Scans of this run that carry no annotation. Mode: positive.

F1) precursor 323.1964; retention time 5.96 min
ProductMz	INTENSITY
81.071	42
121.115	36
136.998	42
138.001	43
138.977	61
156.987	81
174.999	39
177.162	39
211.073	100
213.048	88
246.225	39
251.070	60
269.116	80
279.311	45
281.298	40
282.118	45
307.261	83
323.196	90

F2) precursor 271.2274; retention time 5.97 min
ProductMz	INTENSITY
90.053	40
97.065	41
109.101	38
121.100	41
123.117	59
136.119	41
147.117	43
162.005	39
167.140	40
179.139	47
181.068	40
207.212	39
217.127	50
217.198	67
219.223	40
225.217	39
255.197	42
271.229	100

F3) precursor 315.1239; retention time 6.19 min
ProductMz	INTENSITY
105.032	11
109.101	2
114.920	2
141.130	1
147.045	1
147.118	1
149.060	100
149.094	2
150.064	13
150.158	1
151.068	3
156.111	1
161.002	1
165.132	1
199.080	1
203.187	1
250.225	1
295.137	1

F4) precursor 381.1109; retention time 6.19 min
ProductMz	INTENSITY
95.080	11
112.082	10
133.091	13
151.102	13
161.088	11
166.073	10
191.144	10
267.200	11
276.197	11
282.279	10
286.268	11
343.216	12
361.242	10
363.288	12
363.302	11
363.309	17
365.294	10
381.111	100

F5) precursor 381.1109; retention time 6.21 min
ProductMz	INTENSITY
103.046	12
125.095	16
127.110	12
140.839	13
148.119	16
153.091	15
157.103	12
169.094	12
171.018	16
175.155	12
201.160	12
203.105	14
224.112	14
246.107	12
362.295	20
379.221	20
379.275	18
381.110	100

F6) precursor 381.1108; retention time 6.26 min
ProductMz	INTENSITY
83.086	16
116.112	15
127.107	15
135.116	15
184.203	16
192.871	17
195.100	16
195.124	18
197.129	18
203.175	19
209.120	17
239.158	15
252.074	30
288.130	18
340.141	18
357.206	15
358.184	18
381.113	100

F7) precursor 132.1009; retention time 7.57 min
ProductMz	INTENSITY
86.095	100
87.104	10
93.071	4
112.019	12
112.055	3
132.102	75

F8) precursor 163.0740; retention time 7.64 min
ProductMz	INTENSITY
105.034	100
106.035	32
114.952	23
122.064	26
147.085	26
148.087	35
163.074	92

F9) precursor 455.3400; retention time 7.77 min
ProductMz	INTENSITY
111.114	6
155.106	5
174.101	6
177.165	8
187.124	6
187.153	5
199.104	7
203.069	6
225.194	6
231.211	6
395.328	6
419.342	6
425.338	7
437.341	10
439.358	7
453.202	10
453.338	11
455.335	100

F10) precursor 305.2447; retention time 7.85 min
ProductMz	INTENSITY
97.101	20
100.043	23
111.076	18
145.087	36
147.088	22
149.134	25
154.093	15
181.044	20
182.115	40
197.109	18
207.096	11
209.149	18
265.247	15
269.179	29
271.204	13
273.179	16
303.240	11
305.249	100

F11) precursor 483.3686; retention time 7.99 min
ProductMz	INTENSITY
89.057	23
111.078	30
123.041	22
125.095	23
133.084	28
149.064	26
247.089	23
257.231	23
283.173	50
311.254	22
337.091	34
446.389	23
465.376	45
469.332	23
481.258	30
481.328	39
481.363	50
483.366	100

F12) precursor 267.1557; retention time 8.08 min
ProductMz	INTENSITY
95.080	13
136.107	10
158.096	12
188.083	13
191.102	20
209.114	17
249.150	36
251.162	11
251.202	14
267.154	100

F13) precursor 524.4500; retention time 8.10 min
ProductMz	INTENSITY
85.102	43
111.115	47
117.095	47
125.089	47
133.086	85
143.082	45
208.098	45
217.143	49
253.146	56
318.679	46
487.336	56
506.415	59
507.363	43
507.422	75
508.430	100
509.399	52
522.364	52
524.448	93

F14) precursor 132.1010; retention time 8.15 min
ProductMz	INTENSITY
86.072	15
86.095	55
93.926	14
117.957	11
132.102	100

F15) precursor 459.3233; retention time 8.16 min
ProductMz	INTENSITY
85.103	6
87.909	5
109.062	6
129.087	6
175.131	5
179.088	5
245.159	6
257.186	5
261.164	5
289.968	5
360.271	5
415.358	6
421.340	5
439.253	5
443.359	5
457.314	15
457.349	5
459.326	100

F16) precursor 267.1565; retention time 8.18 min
ProductMz	INTENSITY
99.042	91
109.103	67
155.144	89
163.117	36
165.091	60
189.121	67
205.047	61
211.103	84
228.234	100
237.054	60
251.200	47

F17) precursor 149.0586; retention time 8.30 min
ProductMz	INTENSITY
105.032	15
116.968	10
139.873	9
149.058	100

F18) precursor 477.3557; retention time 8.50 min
ProductMz	INTENSITY
109.099	8
123.043	8
201.953	9
203.184	7
205.195	11
227.178	7
229.142	9
250.070	9
293.223	7
297.223	8
302.261	8
314.150	8
403.200	7
438.345	7
443.389	8
449.477	8
474.863	7
477.356	100

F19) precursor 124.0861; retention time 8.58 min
ProductMz	INTENSITY
91.046	2
97.069	5
107.058	4
124.087	100

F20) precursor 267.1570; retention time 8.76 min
ProductMz	INTENSITY
92.874	20
98.984	26
107.084	23
119.972	5
139.110	31
141.054	29
167.112	18
175.136	18
209.074	21
209.109	22
224.139	14
233.153	25
249.153	20
251.165	28
267.158	100

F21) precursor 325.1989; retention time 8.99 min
ProductMz	INTENSITY
87.041	14
133.982	12
137.011	11
139.987	13
177.091	12
183.101	12
193.109	14
195.097	14
207.125	12
229.119	15
269.140	13
283.108	14
291.200	13
305.182	12
307.182	14
323.138	16
323.184	32
325.201	100

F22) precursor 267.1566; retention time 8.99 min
ProductMz	INTENSITY
99.079	9
108.088	9
109.062	12
121.098	7
164.068	8
164.117	10
167.104	7
202.086	9
220.089	10
224.091	9
227.092	9
243.041	9
249.147	20
251.134	9
251.232	12
265.154	7
267.156	100

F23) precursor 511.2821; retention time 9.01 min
ProductMz	INTENSITY
99.039	8
100.876	8
142.937	100
143.934	11
157.126	8
159.128	8
160.954	11
167.048	7
175.111	8
193.122	10
211.131	23
226.963	8
281.131	8
311.162	7
365.164	7
457.265	7
509.425	7
511.282	10

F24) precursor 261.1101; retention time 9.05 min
ProductMz	INTENSITY
96.948	6
135.077	4
139.075	6
149.839	4
162.118	5
167.073	4
179.144	4
201.067	4
205.084	4
207.133	10
213.184	7
225.160	5
227.167	10
233.891	4
243.146	6
244.117	5
244.170	4
261.111	100

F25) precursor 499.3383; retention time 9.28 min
ProductMz	INTENSITY
87.044	12
121.106	10
145.100	10
173.147	13
201.162	11
233.082	9
233.219	11
261.110	13
262.115	10
287.128	11
297.271	10
365.134	17
377.282	10
378.252	10
496.316	11
497.359	9
497.409	17
499.340	100

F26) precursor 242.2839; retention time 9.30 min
ProductMz	INTENSITY
106.950	9
149.098	11
150.097	7
161.087	7
175.036	6
178.806	7
179.972	7
184.076	8
184.886	10
186.101	8
187.149	9
202.102	8
202.131	10
218.003	7
220.009	9
224.162	7
226.119	7
242.284	100

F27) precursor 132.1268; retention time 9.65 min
ProductMz	INTENSITY
86.111	100
86.915	10
87.113	14
104.124	15
112.041	12
121.047	8
132.126	28

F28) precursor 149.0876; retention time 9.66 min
ProductMz	INTENSITY
82.956	10
92.991	4
105.057	14
105.114	5
105.133	6
107.041	4
107.080	10
117.846	10
138.068	11
146.966	14
149.088	100

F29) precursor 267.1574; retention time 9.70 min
ProductMz	INTENSITY
87.041	9
123.039	16
127.072	9
128.970	13
129.056	10
131.096	12
153.852	13
167.096	14
184.038	11
222.061	14
225.128	11
233.068	7
249.144	18
249.232	8
252.168	12
253.138	8
265.147	14
267.158	100

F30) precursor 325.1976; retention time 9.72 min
ProductMz	INTENSITY
90.973	11
135.118	14
153.090	11
183.106	14
190.018	15
190.896	11
195.066	13
243.050	13
246.308	14
266.170	7
267.127	8
267.163	15
269.785	14
291.199	15
309.240	15
323.153	20
323.188	20
325.197	100

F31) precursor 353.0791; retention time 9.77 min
ProductMz	INTENSITY
101.096	19
117.089	17
151.181	15
158.014	15
160.027	15
176.130	15
185.779	17
189.132	22
215.111	19
215.977	15
216.928	19
226.948	18
279.139	18
335.213	18
341.811	19
351.109	16
351.216	100
353.078	58

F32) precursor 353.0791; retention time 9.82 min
ProductMz	INTENSITY
115.108	16
173.156	17
189.111	15
197.082	18
215.122	19
216.937	20
226.955	19
229.279	20
230.155	20
231.127	16
271.271	14
283.825	15
284.898	24
307.235	14
337.149	17
351.173	20
351.214	100
353.077	50

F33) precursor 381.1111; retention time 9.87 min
ProductMz	INTENSITY
87.046	83
104.992	87
177.054	89
179.086	91
184.894	81
195.061	75
212.207	91
214.120	95
226.984	77
242.923	100
245.119	81
250.080	83
256.225	73
320.226	80
325.197	81
338.332	78
343.212	97
379.205	77

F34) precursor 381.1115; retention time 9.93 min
ProductMz	INTENSITY
106.955	97
107.962	100
176.014	68
181.081	92
195.128	60
202.089	85
233.229	98
242.917	80
250.096	86
268.843	100
329.170	88
338.108	86
347.357	94
349.212	86
363.148	80
363.250	69
379.186	89
379.222	97

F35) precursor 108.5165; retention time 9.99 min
ProductMz	INTENSITY
82.994	20
86.004	28
87.002	100
90.948	40
96.006	45
97.001	7
98.014	42
98.862	6
98.943	10
98.978	6
99.014	23
106.015	17

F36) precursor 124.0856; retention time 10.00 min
ProductMz	INTENSITY
79.014	6
79.107	5
84.961	5
88.930	3
91.032	3
100.033	3
105.017	8
105.934	6
106.943	6
113.031	6
113.970	4
120.932	5
122.027	3
124.086	100

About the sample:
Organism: Homo sapiens
Instrument: maXis
Preparation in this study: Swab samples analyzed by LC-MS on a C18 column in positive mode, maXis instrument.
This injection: material: skin swab, eye; method: C18 column, positive mode, maXis
Project: Surferbiome London
MassIVE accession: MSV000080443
